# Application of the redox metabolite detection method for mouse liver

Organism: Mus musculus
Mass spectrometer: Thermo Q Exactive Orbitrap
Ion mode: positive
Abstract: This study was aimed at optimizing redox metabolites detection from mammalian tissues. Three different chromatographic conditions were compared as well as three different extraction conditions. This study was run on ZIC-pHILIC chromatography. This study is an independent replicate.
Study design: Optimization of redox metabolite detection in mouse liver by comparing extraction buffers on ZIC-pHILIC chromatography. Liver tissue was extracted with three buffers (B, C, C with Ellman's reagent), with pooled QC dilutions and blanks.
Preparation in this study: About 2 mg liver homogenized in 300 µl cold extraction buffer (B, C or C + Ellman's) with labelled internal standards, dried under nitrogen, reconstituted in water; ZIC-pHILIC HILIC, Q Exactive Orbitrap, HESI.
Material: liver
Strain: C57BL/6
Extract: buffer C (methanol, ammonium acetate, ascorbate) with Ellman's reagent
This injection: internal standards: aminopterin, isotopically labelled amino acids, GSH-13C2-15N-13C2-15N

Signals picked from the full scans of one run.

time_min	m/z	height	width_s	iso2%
11.18	291.130	3.7e5	13	-
11.22	744.082	9.3e5	13	-
11.22	127.039	6.4e5	9	-
11.29	74.096	4.0e6	9	-
11.29	283.019	1.5e6	15	-
11.29	225.016	6.4e5	15	-
11.29	261.037	4.6e5	15	-
11.29	243.026	4.4e5	15	-
11.29	207.005	3.2e5	15	-
11.29	278.063	2.6e5	15	-
11.33	305.001	2.8e5	15	-
11.36	104.107	1.9e7	7	-
11.36	74.097	4.9e6	9	-
11.36	123.055	1.0e6	66	-
11.36	746.098	2.6e5	15	-
11.40	560.079	3.6e5	33	-
11.43	74.096	4.4e6	9	-
11.47	104.107	1.4e7	11	-
11.58	74.096	3.9e6	18	-
11.69	265.112	3.1e5	42	-
11.76	342.139	1.9e6	13	-
11.76	309.129	9.8e5	13	-
11.76	162.076	9.1e5	15	-
11.76	305.134	5.4e5	9	-
11.76	118.086	4.6e5	15	-
11.76	147.076	4.6e5	13	-
11.76	130.050	4.0e5	15	-
11.76	258.110	3.2e5	11	-
11.76	505.070	2.9e5	11	-
11.76	208.118	2.8e5	15	-
11.80	184.073	5.0e5	15	-
11.84	74.097	3.7e6	9	-
11.84	613.159	1.4e6	15	9
11.84	635.141	2.9e5	15	10
11.84	307.083	2.6e5	15	-
11.87	142.939	2.7e5	17	-
11.95	74.096	3.4e6	11	-
11.95	114.091	5.7e5	55	-
11.98	203.150	7.3e5	22	-
12.05	342.139	9.1e5	9	-
12.16	464.941	3.5e5	26	8
12.20	243.965	1.4e6	24	-
12.20	320.001	4.3e5	28	-
12.38	74.096	3.1e6	11	-
12.56	74.097	3.7e6	15	-
12.56	298.187	7.7e5	22	-
12.56	128.954	5.6e5	13	-
12.64	74.097	3.5e6	26	-
12.67	116.071	6.0e5	9	-
12.78	133.097	9.5e5	11	-
12.82	189.160	1.9e6	24	-
12.82	118.086	3.7e5	9	-
12.93	116.071	1.5e6	22	-
12.93	133.097	1.2e6	13	-
12.93	115.087	5.1e5	24	-
12.96	191.139	3.3e5	24	-
13.07	74.096	3.7e6	9	-
13.15	128.954	7.1e5	20	-
13.18	130.159	4.0e5	42	-
13.29	74.097	3.5e6	11	-
13.40	161.129	6.6e5	22	-
13.44	74.097	3.3e6	9	-
13.44	128.954	7.2e5	9	-
13.69	74.097	3.1e6	15	-
13.69	128.954	7.5e5	11	-
13.73	130.159	3.4e5	11	-
13.84	128.954	7.0e5	11	-
13.88	74.096	3.7e6	18	-
13.88	130.086	8.8e5	9	-
14.07	118.086	4.9e5	6	-
14.07	342.139	3.2e5	5	-
14.07	414.006	2.8e5	5	-
14.10	74.097	3.2e6	10	-
14.15	147.113	5.2e6	21	-
14.15	74.097	4.0e6	5	-
14.15	130.086	2.8e6	14	-
14.15	191.077	3.9e5	22	-
14.27	246.181	3.9e6	23	1
14.27	128.954	6.2e5	20	-
14.30	74.096	4.3e6	32	-
14.30	114.091	5.9e5	138	-
14.53	137.071	6.4e5	39	-
14.60	128.954	7.0e5	6	-
14.65	118.086	6.2e5	8	-
14.65	342.139	4.4e5	6	-
14.78	74.097	4.0e6	5	-
14.78	175.119	1.9e6	26	-
14.80	185.127	1.5e6	26	-
14.83	128.954	7.1e5	12	-
14.90	128.953	7.3e5	8	-
15.00	74.096	3.6e6	8	-
15.03	128.954	7.3e5	6	-
15.13	74.097	3.3e6	8	-
15.13	114.091	5.9e5	8	-
15.18	128.954	7.4e5	8	-
15.23	74.097	3.4e6	14	-
15.30	128.954	7.0e5	11	-
15.48	128.954	7.0e5	11	-
15.51	74.096	3.8e6	23	-
15.71	128.954	7.4e5	17	-
15.78	74.097	3.9e6	8	-
15.83	74.097	3.8e6	50	-
15.83	128.954	7.5e5	21	-
15.96	118.086	2.6e5	8	-
16.01	114.091	5.7e5	113	-
16.13	128.954	6.7e5	21	-
16.44	128.954	6.6e5	17	-
16.51	414.006	3.0e5	8	-
16.59	118.086	3.1e5	6	-
16.74	128.954	6.5e5	17	-
16.79	135.102	5.6e5	128	-
16.99	128.954	6.3e5	24	-
17.04	74.097	3.2e6	14	-
17.12	114.091	5.7e5	14	-
17.39	74.097	3.4e6	11	-
17.39	128.954	6.1e5	8	-
17.52	139.123	3.2e5	166	-
17.59	74.097	2.8e6	9	-
17.62	128.954	5.8e5	18	-
18.12	135.102	5.3e5	75	-
18.27	128.954	7.2e5	38	-
18.62	74.097	3.4e6	44	-
18.80	74.096	3.1e6	12	-
18.85	128.954	1.2e6	29	-
18.88	123.055	2.6e5	20	-
18.93	74.097	2.9e6	9	-
19.03	128.954	1.6e6	9	-
19.18	128.954	3.2e6	9	-
19.18	202.922	2.7e5	94	-
19.45	74.096	3.5e6	32	-
19.55	380.874	7.1e5	42	-
19.58	552.811	4.5e5	38	-
19.58	486.839	4.2e5	41	-
19.58	139.123	3.8e5	94	-
19.63	274.910	1.7e6	45	-
19.73	446.846	6.2e5	41	-
19.76	128.954	7.8e6	47	-
19.78	340.882	8.8e5	45	-
19.81	234.918	1.7e6	47	-
19.81	168.946	8.0e5	47	-
19.83	74.097	2.9e6	12	-
20.03	290.884	4.1e5	12	-
20.06	74.096	2.7e6	15	-
20.06	250.891	4.7e5	12	-
20.08	144.928	1.9e6	17	7
20.11	266.865	3.8e5	12	-
20.11	306.858	2.8e5	12	-
20.16	139.123	3.5e5	23	-
20.18	94.930	3.2e5	8	-
20.21	282.839	4.4e5	17	-
20.28	74.097	2.7e6	17	-
20.33	94.930	5.1e5	9	-
20.36	298.813	4.7e5	44	-
20.41	139.123	3.4e5	14	-
20.56	94.930	7.7e5	14	-
20.59	176.875	3.4e6	38	22
20.59	314.787	4.3e5	32	-
20.76	94.930	5.5e5	14	-
